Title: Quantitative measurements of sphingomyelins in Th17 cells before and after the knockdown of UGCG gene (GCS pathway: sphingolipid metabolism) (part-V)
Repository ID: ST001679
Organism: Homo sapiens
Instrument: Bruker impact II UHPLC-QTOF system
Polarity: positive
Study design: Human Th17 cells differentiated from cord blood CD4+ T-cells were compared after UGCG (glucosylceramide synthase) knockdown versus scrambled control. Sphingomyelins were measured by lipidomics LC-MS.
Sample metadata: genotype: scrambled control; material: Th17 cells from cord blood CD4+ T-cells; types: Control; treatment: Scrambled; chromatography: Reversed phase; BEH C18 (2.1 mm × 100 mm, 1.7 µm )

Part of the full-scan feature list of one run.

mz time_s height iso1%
403.937 164 2.0e3 28
488.355 165 5.0e3 -
400.303 165 2.6e3 -
528.407 165 2.1e3 31
393.306 165 1.8e3 30
399.247 165 4.6e3 -
444.329 165 4.1e3 29
409.279 165 4.0e3 29
371.324 165 2.5e3 -
484.381 165 1.8e3 32
440.355 165 1.4e3 37
383.276 166 1.3e3 -
489.358 166 1.8e3 -
214.250 166 9.2e2 -
401.306 166 7.7e2 -
356.277 167 1.9e3 -
491.371 167 1.4e3 72
269.207 167 1.3e3 -
335.276 167 1.1e3 -
429.237 167 9.8e2 45
300.287 167 8.2e2 -
247.224 167 3.0e3 -
568.383 167 1.4e3 85
319.281 167 1.3e3 -
361.973 168 1.7e3 -
396.328 168 1.2e3 -
363.971 168 1.2e3 -
352.303 168 9.4e2 -
312.250 168 7.9e2 -
590.397 168 1.1e3 73
275.255 168 9.8e2 -
258.276 169 5.5e3 21
546.371 169 2.5e3 56
400.251 169 1.2e3 -
986.654 169 8.6e2 -
502.345 169 3.9e3 47
468.307 169 3.4e3 31
427.264 169 1.3e3 -
313.174 169 9.0e2 -
490.327 169 8.4e2 -
648.428 169 7.6e2 -
270.313 170 3.6e3 23
524.358 170 3.0e3 63
459.175 170 1.4e3 -
369.122 170 1.3e3 -
297.080 170 1.2e3 -
297.201 170 1.1e3 -
480.332 170 4.3e3 61
352.243 170 3.4e3 -
291.250 170 2.1e3 -
363.307 170 1.1e3 -
368.217 171 4.8e3 -
898.604 171 3.6e3 53
942.629 171 2.1e3 43
429.224 171 1.9e3 -
344.223 171 1.4e3 -
413.249 171 1.3e3 -
411.091 171 1.3e3 -
540.371 171 1.1e3 38
830.543 171 1.1e3 44
452.318 171 9.6e2 -
475.150 171 8.6e2 -
584.396 171 8.3e2 -
371.098 171 7.7e2 -
226.986 171 1.8e3 -
496.345 171 1.2e3 -
705.435 171 1.2e3 119
556.402 171 1.1e3 -
460.291 171 9.1e2 43
331.264 171 9.0e2 -
336.308 171 8.1e2 -
458.319 172 4.9e3 51
436.306 172 3.2e3 51
380.334 172 1.6e3 -
519.176 172 9.5e2 38
472.323 172 9.2e2 48
429.063 172 7.9e2 -
468.386 172 4.9e3 29
556.438 172 3.0e3 30
424.360 172 3.0e3 38
683.421 172 2.1e3 71
742.490 172 2.1e3 43
698.465 172 2.0e3 35
503.202 172 1.8e3 26
644.490 172 1.5e3 39
786.517 172 1.5e3 46
299.059 172 9.7e2 -
727.449 172 9.1e2 90
414.795 172 8.5e2 -
470.987 172 8.1e2 -
404.232 172 7.8e2 -
339.286 172 7.6e2 -
661.408 173 2.5e3 70
654.438 173 2.0e3 43
427.064 173 1.8e3 -
600.464 173 1.8e3 37
468.989 173 1.4e3 -
520.392 173 1.2e3 -
481.335 173 8.5e2 -
428.295 173 8.3e2 -
441.185 173 4.6e3 26
512.412 173 3.9e3 33
639.395 173 3.5e3 61
329.156 173 1.7e3 -
361.220 173 9.4e2 -
746.523 173 8.9e2 48
379.269 173 8.6e2 -
617.382 174 4.1e3 64
425.212 174 3.3e3 32
403.230 174 2.3e3 -
414.293 174 1.8e3 -
615.448 174 7.6e2 -
494.321 174 2.3e3 43
702.496 174 1.4e3 -
586.448 174 8.2e2 -
573.356 175 4.8e3 83
325.318 175 4.5e3 24
595.369 175 4.2e3 81
258.240 175 1.9e3 -
610.411 175 1.7e3 40
253.213 175 8.0e2 -
551.342 175 4.7e3 54
341.313 175 3.2e3 25
566.386 175 1.6e3 35
658.469 175 1.6e3 -
522.360 175 8.3e2 -
279.229 175 8.1e2 -
410.302 176 1.2e3 35
1084.643 176 1.0e3 62
529.330 176 3.5e3 58
614.444 176 2.3e3 -
1040.619 176 1.4e3 73
533.168 176 1.0e3 -
570.417 177 2.9e3 38
498.397 177 1.0e3 -
351.142 177 9.2e2 -
542.422 177 8.7e2 -
309.201 177 4.1e3 29
245.172 177 4.1e3 -
325.175 177 3.4e3 25
952.570 177 2.8e3 61
996.596 177 2.3e3 74
507.318 177 2.3e3 67
549.412 177 1.7e3 67
282.046 177 1.0e3 -
315.171 177 1.0e3 -
526.391 178 3.5e3 40
485.303 178 1.2e3 -
454.370 178 1.0e3 -
293.245 178 9.1e2 -
482.365 178 4.2e3 31
560.382 178 2.1e3 38
645.190 178 1.5e3 40
349.141 178 1.4e3 -
227.162 178 1.1e3 -
723.389 178 9.9e2 53
624.438 178 7.8e2 -
566.242 179 5.2e3 33
509.276 179 5.0e3 41
669.190 179 5.0e3 32
607.268 179 4.4e3 35
545.346 179 4.0e3 33
525.250 179 3.3e3 26
647.189 179 2.0e3 30
547.231 179 1.8e3 35
628.198 179 1.6e3 35
727.242 179 1.3e3 38
673.187 179 1.3e3 35
665.323 179 1.1e3 -
531.258 179 1.0e3 -
271.144 179 8.7e2 -
699.180 179 7.8e2 -
864.520 179 3.6e3 60
908.546 179 3.4e3 60
612.223 179 2.5e3 35
532.352 179 1.9e3 34
624.295 179 1.1e3 41
507.365 179 1.0e3 66
316.281 179 7.9e2 -
820.494 180 3.2e3 62
558.400 180 1.2e3 -
530.285 180 1.0e3 -
780.541 180 1.0e3 61
529.378 180 9.3e2 57
354.239 180 9.1e2 -
410.344 180 9.0e2 -
468.989 180 5.4e3 28
438.339 180 4.1e3 37
214.214 180 2.5e3 -
377.287 180 1.8e3 -
525.471 180 1.7e3 42
510.015 180 1.2e3 -
289.234 180 1.1e3 -
360.336 180 1.1e3 -
602.425 180 9.9e2 60
824.568 180 7.9e2 73
776.469 181 2.9e3 55
394.314 181 2.7e3 28
305.266 181 2.3e3 23
441.325 181 1.8e3 48
